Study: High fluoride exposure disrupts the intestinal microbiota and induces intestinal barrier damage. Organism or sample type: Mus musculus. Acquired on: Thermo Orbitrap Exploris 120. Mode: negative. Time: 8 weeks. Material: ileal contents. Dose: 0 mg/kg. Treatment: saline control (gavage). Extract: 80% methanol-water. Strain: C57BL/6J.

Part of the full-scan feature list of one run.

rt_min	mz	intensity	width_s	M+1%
4.75	344.1890	1.0e6	4	-
4.75	635.3083	8.7e5	6	-
4.75	277.7696	7.0e5	7	-
4.75	663.2113	5.2e5	2	-
4.75	410.2359	4.2e6	31	-
4.75	659.4151	3.7e6	2	41
4.75	90.1709	2.6e6	1	-
4.75	498.2257	1.4e6	2	-
4.75	90.2825	1.4e6	1	-
4.75	378.2309	1.0e6	5	-
4.75	112.8170	5.7e5	4	-
4.75	391.0845	5.5e5	6	-
4.75	431.2430	5.3e5	3	-
4.75	877.5819	1.9e6	2	62
4.75	605.1138	1.2e6	4	-
4.75	416.2102	1.2e6	5	-
4.75	270.1706	7.7e5	3	-
4.75	535.2536	7.5e5	2	-
4.75	478.3166	7.4e5	3	-
4.75	629.3320	7.1e5	2	-
4.75	697.4311	6.9e5	1	-
4.75	698.4332	5.3e5	1	-
4.76	90.1714	4.2e6	2	-
4.76	702.8870	3.3e6	2	85
4.76	491.7548	1.4e6	3	68
4.76	661.4302	1.2e6	3	-
4.76	461.2894	1.2e6	2	-
4.76	534.3010	9.2e5	5	-
4.76	694.8913	8.6e5	2	90
4.76	512.2692	8.5e5	9	-
4.76	877.5116	8.3e5	5	-
4.76	452.2312	8.0e5	3	-
4.76	405.2482	7.5e5	4	-
4.76	199.9962	7.4e5	5	-
4.76	519.7672	6.9e5	3	76
4.76	112.8184	6.9e5	2	-
4.76	508.7605	6.4e5	1	-
4.76	736.5178	5.7e5	10	-
4.76	543.2987	3.6e6	3	32
4.76	446.2896	1.5e6	3	33
4.76	394.1683	1.3e6	5	28
4.76	509.2570	9.0e5	7	-
4.76	847.5112	8.3e5	3	64
4.76	632.2881	8.1e5	4	-
4.76	661.2750	7.0e5	10	-
4.76	949.5696	6.2e5	1	-
4.76	696.9023	5.8e5	3	-
4.77	627.3526	3.1e6	2	47
4.77	90.3953	2.7e6	3	-
4.77	501.7611	1.0e6	4	48
4.77	214.8589	7.5e5	8	-
4.77	425.2897	7.4e5	2	-
4.77	503.1941	6.6e5	2	-
4.77	430.2251	6.4e5	3	-
4.77	837.5463	6.1e5	3	-
4.77	703.8937	3.9e6	3	61
4.77	645.3270	2.4e6	3	37
4.77	90.5068	1.3e6	3	-
4.77	997.6145	1.1e6	2	60
4.77	90.6193	8.6e5	2	-
4.77	691.2674	8.6e5	2	-
4.77	835.5311	8.0e5	4	-
4.77	799.5341	6.7e5	2	-
4.77	296.1101	6.2e5	7	-
4.77	532.2746	5.6e5	2	-
4.78	217.8534	1.4e6	10	-
4.78	829.5448	1.2e6	3	63
4.78	469.2437	1.1e6	3	-
4.78	695.2007	9.2e5	3	-
4.78	222.0839	9.1e5	4	-
4.78	999.6278	8.6e5	2	-
4.78	508.2595	7.4e5	3	-
4.78	801.5498	6.5e5	2	-
4.78	705.9038	5.4e5	2	-
4.78	218.8519	5.1e5	11	-
4.78	629.3676	1.7e6	2	42
4.78	827.5290	1.1e6	2	50
4.78	439.2688	1.1e6	2	-
4.78	543.2622	1.0e6	6	-
4.78	520.7742	7.0e5	3	69
4.79	421.2588	2.5e6	2	23
4.79	563.2306	2.2e6	3	39
4.79	962.5983	1.5e6	3	67
4.79	453.3176	9.5e5	6	-
4.79	515.2663	8.7e5	8	-
4.79	393.2638	6.9e5	2	-
4.79	521.1835	5.4e5	3	-
4.79	492.2262	8.6e5	4	-
4.79	620.2871	8.0e5	2	37
4.79	469.2794	7.8e5	4	-
4.79	871.2805	7.3e5	3	-
4.79	503.3001	6.9e5	4	-
4.79	419.3160	6.2e5	4	-
4.80	962.6335	1.3e6	2	67
4.80	129.0555	7.3e5	45	-
4.80	477.3213	6.0e5	11	-
4.80	920.5570	5.5e5	3	-
4.80	295.6085	1.7e6	10	-
4.80	402.2311	1.5e6	6	27
4.80	467.2645	6.9e5	6	-
4.80	574.2942	6.1e5	2	-
4.80	578.2458	5.5e5	6	-
4.81	433.2587	2.3e6	3	26
4.81	654.2730	2.1e6	3	61
4.81	795.5395	9.7e5	2	-
4.81	675.2079	9.3e5	2	39
4.81	570.3422	8.3e5	6	-
4.81	879.5975	8.0e5	6	60
4.81	523.2364	7.8e5	4	-
4.81	316.7784	6.8e5	7	-
4.81	234.8193	5.9e5	5	-
4.81	653.3893	5.6e5	6	-
4.81	444.0778	4.9e5	4	-
4.81	221.0850	4.1e6	8	-
4.81	435.2743	2.2e6	3	28
4.81	473.3264	1.8e6	3	35
4.81	534.2865	9.0e5	6	-
4.81	545.3140	8.3e5	5	-
4.81	413.2171	8.2e5	3	-
4.81	449.2898	8.0e5	3	29
4.82	482.2936	1.2e6	4	47
4.82	511.2725	1.2e6	9	-
4.82	237.1161	8.2e5	7	-
4.82	881.6113	7.3e5	3	-
4.82	555.2113	6.8e5	2	-
4.82	315.6241	6.7e5	8	-
4.82	289.6171	5.9e5	5	-
4.82	305.1240	2.6e6	7	-
4.82	195.8105	9.1e5	4	-
4.82	495.3315	7.4e5	4	47
4.82	495.2957	2.6e6	3	32
4.82	487.3055	1.4e6	2	35
4.82	197.8075	1.2e6	4	-
4.82	673.4298	1.2e6	2	43
4.82	243.1596	1.1e6	2	-
4.82	112.9853	7.4e5	10	-
4.82	453.2425	6.9e5	4	-
4.82	200.8585	6.0e5	9	-
4.82	855.5593	5.3e5	2	-
4.83	128.0099	6.2e5	6	-
4.83	671.4154	1.6e6	2	38
4.83	317.6398	1.5e6	10	-
4.83	260.1082	1.1e6	10	-
4.83	611.3780	8.1e5	6	47
4.83	931.5246	7.9e5	6	-
4.83	412.2688	7.0e5	2	-
4.83	393.2273	5.5e5	3	-
4.84	515.3058	3.1e6	5	30
4.84	638.2456	7.0e5	2	42
4.84	501.3208	6.9e5	4	34
4.84	90.1713	6.6e5	2	-
4.84	396.1841	1.7e6	5	-
4.84	526.3219	1.7e6	2	37
4.84	655.4043	1.3e6	3	39
4.84	193.0866	1.1e6	2	-
4.84	370.2047	6.2e5	4	-
4.85	731.2727	1.7e6	2	56
4.85	910.6400	6.5e5	1	-
4.85	70.1503	6.3e5	3	-
4.85	492.7624	2.2e6	3	73
4.85	371.2066	1.9e6	3	32
4.85	523.3270	6.7e5	4	-
4.85	591.1345	5.5e5	2	-
4.85	639.4097	5.4e5	4	-
4.86	944.6263	4.4e6	2	64
4.86	391.2843	4.0e6	2	28
4.86	466.3068	2.8e6	11	-
4.86	588.3089	1.8e6	2	-
4.86	478.3165	1.8e6	3	38
4.86	491.2097	1.6e6	3	27
4.86	573.2860	1.5e6	2	65
4.86	607.3479	1.3e6	3	-
4.86	471.1318	6.3e5	2	-
4.86	590.3070	5.2e5	2	-
4.86	500.2922	2.9e6	2	-
4.86	535.2538	2.4e6	2	-
4.86	525.3033	1.7e6	11	-
4.86	446.2900	9.0e5	2	26
4.86	650.2633	5.6e5	2	-
4.87	447.2589	2.6e6	3	31
4.87	435.2742	1.6e6	3	-
4.87	494.3328	6.9e5	2	-
4.87	426.2850	6.2e5	1	-
4.87	593.3686	5.7e5	2	-
4.87	506.3479	2.0e6	2	32
4.87	499.1998	1.4e6	10	-
4.87	337.1654	8.5e5	2	-
4.87	511.3260	8.4e5	2	-
4.87	88.6181	5.8e5	3	-
4.88	465.3217	2.8e6	2	33
4.88	702.8872	2.1e6	1	84
4.88	605.1134	1.4e6	1	46
4.88	291.1596	1.2e6	2	-
4.88	536.3030	1.0e6	17	-
4.88	697.4308	8.9e5	1	-
4.88	536.2576	8.3e5	2	-
4.88	694.8897	8.0e5	1	49
4.88	833.5203	7.8e5	3	-
4.88	621.2904	7.8e5	2	-
4.88	553.1951	7.1e5	1	-
4.88	479.3376	6.3e5	5	-
4.88	912.6194	5.3e5	1	-
4.88	468.2592	4.2e6	2	-
4.88	847.5112	3.5e6	1	50
4.88	871.5886	3.2e6	2	51
4.88	90.2829	2.4e6	1	-
4.88	423.2744	2.1e6	2	34
4.88	884.5329	1.9e6	2	51
4.88	869.5763	1.8e6	2	-
4.88	473.2511	1.3e6	2	35
4.88	877.5121	1.1e6	2	-
4.88	112.8185	1.1e6	1	-
4.88	90.1701	9.3e5	2	-
4.88	452.2308	9.1e5	1	-
4.88	471.2595	8.6e5	5	-
4.88	503.1941	7.9e5	2	-
4.88	645.4356	7.4e5	1	-
4.88	750.4238	7.0e5	1	-
4.88	508.2594	6.6e5	1	-
4.88	809.5194	6.5e5	2	-
4.89	471.2412	3.2e6	2	-
4.89	527.2679	2.4e6	3	35
4.89	849.5207	2.1e6	2	-
4.89	90.5065	2.1e6	1	-
4.89	521.2051	2.0e6	2	21
4.89	795.5404	1.1e6	2	82
4.89	933.5379	9.8e5	2	53
4.89	239.1647	8.6e5	2	-
4.89	695.8974	7.9e5	3	-
4.89	535.2898	7.3e5	3	-
4.89	907.0291	6.8e5	1	-
4.89	571.2925	6.0e5	3	-
4.89	885.6074	5.1e5	2	-
4.89	548.3038	5.1e5	2	-
4.89	961.6214	4.2e6	3	32
4.89	759.2861	3.0e6	2	47
4.89	647.4526	1.8e6	1	-
4.89	699.4471	1.2e6	1	-
4.89	908.0374	8.2e5	1	-
4.89	914.6337	6.2e5	1	-
4.89	921.5701	5.9e5	6	-
4.89	704.9021	3.7e6	5	90
4.89	906.5729	2.6e6	2	74
4.89	501.2617	2.1e6	2	52
4.89	838.5480	1.5e6	2	-
4.89	939.5840	1.4e6	4	-
4.89	887.5494	8.1e5	1	-
4.89	515.2851	7.8e5	3	-
4.89	146.9216	7.1e5	1	-
4.90	453.3174	2.8e6	5	-
4.90	401.1264	1.3e6	7	-
4.90	237.1129	1.2e6	2	-
4.90	113.3218	8.0e5	3	-
4.90	204.1386	7.3e5	2	-
4.91	301.1473	2.2e6	3	-
4.91	816.6985	2.1e6	3	-
4.91	817.4919	1.8e6	3	-
4.91	391.1785	1.0e6	4	-
4.91	855.5504	8.0e5	4	-
4.91	794.5235	7.3e5	6	-
4.91	675.4446	3.5e6	2	42
4.91	203.8941	3.1e6	3	-
4.91	90.9537	1.9e6	4	-
4.91	709.4356	1.5e6	3	-
4.91	203.8874	1.2e6	3	-
4.91	133.9233	7.3e5	2	-
4.91	519.2591	6.4e5	4	-
4.92	505.2098	1.9e6	4	-
4.92	418.2258	1.9e6	6	-
4.92	820.5833	1.8e6	3	-
4.93	204.1450	1.6e6	3	-
4.93	505.2469	1.0e6	4	-
4.93	527.2193	3.1e6	5	33
4.93	752.4403	9.0e5	4	-
4.94	915.4888	1.5e6	4	75
4.94	410.2881	1.2e6	4	-
4.94	97.0683	1.1e6	2	-
4.94	934.4987	7.8e5	2	-
4.94	909.0440	1.1e6	3	118
4.94	856.5935	1.0e6	2	-
4.94	495.2585	8.3e5	2	-
4.95	705.9070	2.0e6	3	73
4.95	113.3223	9.4e5	2	-
4.95	504.2607	6.5e5	2	-
4.95	887.6245	1.2e6	2	-
4.95	503.2577	9.4e5	2	-
4.95	922.5739	8.9e5	3	68
4.96	837.5487	2.9e6	3	48
4.96	879.5283	2.0e6	5	54
4.96	88.8413	1.9e6	1	-
4.96	886.5501	1.5e6	2	-
4.96	448.3060	1.0e6	3	-
4.96	88.9530	1.0e6	1	-
4.96	932.5838	6.8e5	2	-
4.96	129.0190	5.8e5	9	-
4.96	935.5538	3.7e6	10	62
4.96	565.2458	1.4e6	3	-
4.96	265.1440	1.3e6	3	-
4.96	623.3421	9.1e5	2	37
4.96	933.5390	6.8e5	4	-
4.97	88.9536	2.4e6	1	-
4.97	645.3266	2.2e6	3	31
4.97	693.2831	1.4e6	2	48
4.97	479.2652	1.2e6	7	-
4.97	161.0452	9.8e5	70	-
4.97	89.0650	6.0e5	2	-
4.97	269.1752	3.1e6	2	14
4.97	549.2700	3.1e6	3	37
4.97	857.6031	2.4e6	4	45
4.97	696.9060	2.1e6	3	75
4.97	87.1760	2.0e6	1	-
4.97	663.2116	1.8e6	4	53
4.97	985.6508	1.7e6	2	85
4.97	493.7640	9.7e5	3	53
4.97	835.5466	9.6e5	2	-
4.97	781.5604	8.5e5	2	-
4.97	515.2849	8.3e5	6	-
4.97	449.3262	6.5e5	2	-
4.97	525.2517	3.7e6	5	31
4.97	471.2413	3.5e6	8	28
4.97	496.2731	2.0e6	4	35
4.97	484.7647	1.0e6	3	-
4.97	449.2541	1.0e6	3	-
4.97	489.2145	9.8e5	2	-
4.97	518.3476	9.3e5	4	-
4.97	411.2393	7.7e5	4	-
4.97	476.2464	6.0e5	5	-
4.98	819.5524	2.6e6	2	45
4.98	536.3580	8.6e5	2	-
4.98	87.0632	8.2e5	2	-
4.98	346.1685	7.7e5	4	-
4.98	87.2878	6.5e5	2	-
4.98	109.3236	5.9e5	2	-
4.98	433.2794	5.8e5	2	-
4.98	885.0532	5.7e5	1	-
4.98	117.9284	4.5e6	28	-
4.98	509.2209	4.4e6	3	43
4.98	427.2610	3.6e6	2	28
4.98	919.5580	2.4e6	3	54
4.98	688.9082	2.1e6	3	99
4.98	459.2723	1.2e6	3	-
4.98	519.2779	1.1e6	7	35
4.98	863.5334	1.1e6	3	45
4.98	214.8589	7.6e5	4	-
4.98	680.9114	7.5e5	2	-
4.98	255.0657	7.3e5	2	-
4.98	805.5585	7.3e5	2	51
4.98	279.1595	6.6e5	3	-
4.99	492.7624	3.9e6	3	52
4.99	632.3003	3.2e6	2	34
4.99	591.1345	2.1e6	3	59
4.99	596.3617	1.7e6	2	37
4.99	647.3414	1.6e6	3	39
4.99	539.2155	8.1e5	3	-
4.99	885.5015	7.2e5	2	-
4.99	402.2309	7.1e5	4	-
4.99	477.3041	7.0e5	3	-
4.99	883.5012	5.4e5	2	-
4.99	514.2842	3.3e6	26	-
4.99	511.2726	3.1e6	6	34
4.99	450.2311	1.9e6	5	34
4.99	727.2380	1.3e6	2	47
4.99	467.2642	1.3e6	3	28
4.99	387.2392	7.4e5	6	-
4.99	609.3630	6.7e5	4	-
4.99	441.2404	6.4e5	8	-
4.99	841.6121	6.0e5	2	-
5.00	552.3318	4.3e6	3	38
5.00	625.3582	2.3e6	3	30
5.00	277.7696	5.4e5	5	-
5.00	299.0554	1.4e6	2	16
5.00	512.3035	1.2e6	6	-
5.00	297.6147	1.0e6	27	-
5.00	316.6320	8.7e5	8	-
5.00	840.5977	8.6e5	2	-
5.00	652.2569	7.3e5	3	52
5.00	249.1125	6.8e5	2	-
5.00	760.5713	6.5e5	2	60
5.01	288.6189	4.0e6	17	34
5.01	253.1804	2.8e6	2	18
5.01	414.2851	1.7e6	3	25
5.01	316.7781	6.1e5	2	-
5.01	225.1856	5.2e5	2	-
5.01	594.2404	1.1e6	6	31
5.01	495.3320	1.0e6	5	-
5.01	317.6399	1.0e6	12	-
5.01	287.1680	9.4e5	2	-
5.01	627.1924	5.5e5	3	46
5.01	484.2809	5.4e5	3	47
5.01	283.0674	5.4e5	9	-
5.01	403.2149	5.2e5	6	-
5.02	404.2466	2.2e6	6	16
5.02	856.5929	2.1e6	3	-
5.02	595.3839	1.0e6	3	45
5.02	501.3213	8.8e5	3	33
5.02	912.6558	7.1e5	2	51
5.02	631.3477	3.1e6	3	36
5.02	505.3163	2.4e6	3	35
5.02	305.1240	1.8e6	16	36
5.02	446.2899	7.5e5	2	-
